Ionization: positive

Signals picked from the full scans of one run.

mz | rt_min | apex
473.361 | 16.22 | 1.6e1
619.457 | 16.22 | 1.6e1
630.595 | 16.23 | 4.3e1
313.238 | 16.23 | 2.1e1
525.538 | 16.23 | 2.0e1
751.527 | 16.23 | 1.5e1
540.561 | 16.24 | 4.2e1
141.001 | 16.24 | 3.4e1
638.661 | 16.24 | 3.3e1
608.623 | 16.24 | 6.2e1
624.646 | 16.24 | 4.0e1
607.608 | 16.24 | 3.6e1
512.512 | 16.24 | 3.0e1
556.582 | 16.24 | 2.5e1
600.548 | 16.24 | 2.3e1
541.554 | 16.24 | 1.9e1
371.285 | 16.24 | 1.7e1
568.592 | 16.25 | 5.5e1
652.673 | 16.25 | 2.9e1
443.347 | 16.25 | 2.6e1
485.390 | 16.25 | 2.0e1
584.614 | 16.25 | 2.0e1
217.109 | 16.25 | 2.0e1
525.526 | 16.25 | 1.9e1
142.997 | 16.25 | 1.8e1
484.490 | 16.25 | 1.7e1
580.588 | 16.26 | 6.5e1
594.604 | 16.26 | 6.4e1
633.153 | 16.26 | 4.3e1
660.663 | 16.26 | 2.9e1
665.699 | 16.26 | 2.4e1
651.665 | 16.26 | 2.3e1
182.977 | 16.27 | 6.9e1
606.600 | 16.27 | 6.7e1
590.571 | 16.27 | 5.8e1
628.210 | 16.27 | 5.1e1
642.221 | 16.27 | 3.2e1
526.541 | 16.27 | 3.1e1
510.509 | 16.27 | 3.1e1
487.371 | 16.27 | 2.5e1
635.632 | 16.27 | 2.3e1
523.492 | 16.27 | 1.8e1
509.498 | 16.27 | 1.7e1
552.560 | 16.28 | 5.2e1
588.554 | 16.28 | 3.8e1
646.628 | 16.28 | 3.5e1
593.587 | 16.28 | 3.2e1
649.637 | 16.28 | 2.2e1
782.576 | 16.28 | 2.2e1
544.478 | 16.28 | 1.7e1
927.242 | 16.28 | 1.6e1
500.532 | 16.28 | 1.5e1
618.606 | 16.29 | 4.9e1
610.618 | 16.29 | 4.7e1
111.524 | 16.29 | 2.9e1
532.478 | 16.29 | 2.1e1
505.446 | 16.29 | 1.8e1
633.623 | 16.30 | 2.4e1
663.693 | 16.30 | 1.7e1
184.991 | 16.30 | 5.0e1
596.626 | 16.30 | 4.2e1
182.197 | 16.30 | 3.5e1
589.556 | 16.30 | 2.5e1
241.893 | 16.30 | 2.1e1
407.339 | 16.30 | 2.1e1
484.392 | 16.30 | 1.7e1
606.605 | 16.31 | 6.1e1
636.657 | 16.31 | 4.5e1
522.510 | 16.31 | 3.2e1
357.271 | 16.31 | 3.1e1
672.634 | 16.31 | 2.7e1
583.600 | 16.31 | 2.3e1
575.540 | 16.31 | 2.2e1
528.547 | 16.31 | 2.1e1
453.794 | 16.31 | 2.0e1
500.523 | 16.31 | 1.8e1
702.684 | 16.31 | 1.7e1
250.187 | 16.31 | 1.6e1
674.672 | 16.32 | 2.6e1
542.578 | 16.32 | 2.5e1
473.356 | 16.32 | 1.5e1
632.633 | 16.33 | 4.2e1
664.687 | 16.33 | 3.0e1
558.509 | 16.33 | 2.1e1
780.583 | 16.33 | 1.7e1
572.521 | 16.34 | 3.2e1
676.679 | 16.34 | 2.9e1
313.253 | 16.34 | 2.5e1
112.517 | 16.34 | 1.7e1
550.538 | 16.35 | 5.3e1
574.537 | 16.35 | 3.2e1
401.294 | 16.35 | 3.0e1
586.519 | 16.35 | 2.7e1
553.562 | 16.35 | 2.6e1
546.512 | 16.35 | 2.5e1
643.592 | 16.35 | 1.7e1
622.635 | 16.35 | 4.9e1
600.562 | 16.35 | 2.6e1
514.545 | 16.35 | 1.8e1
568.583 | 16.36 | 5.4e1
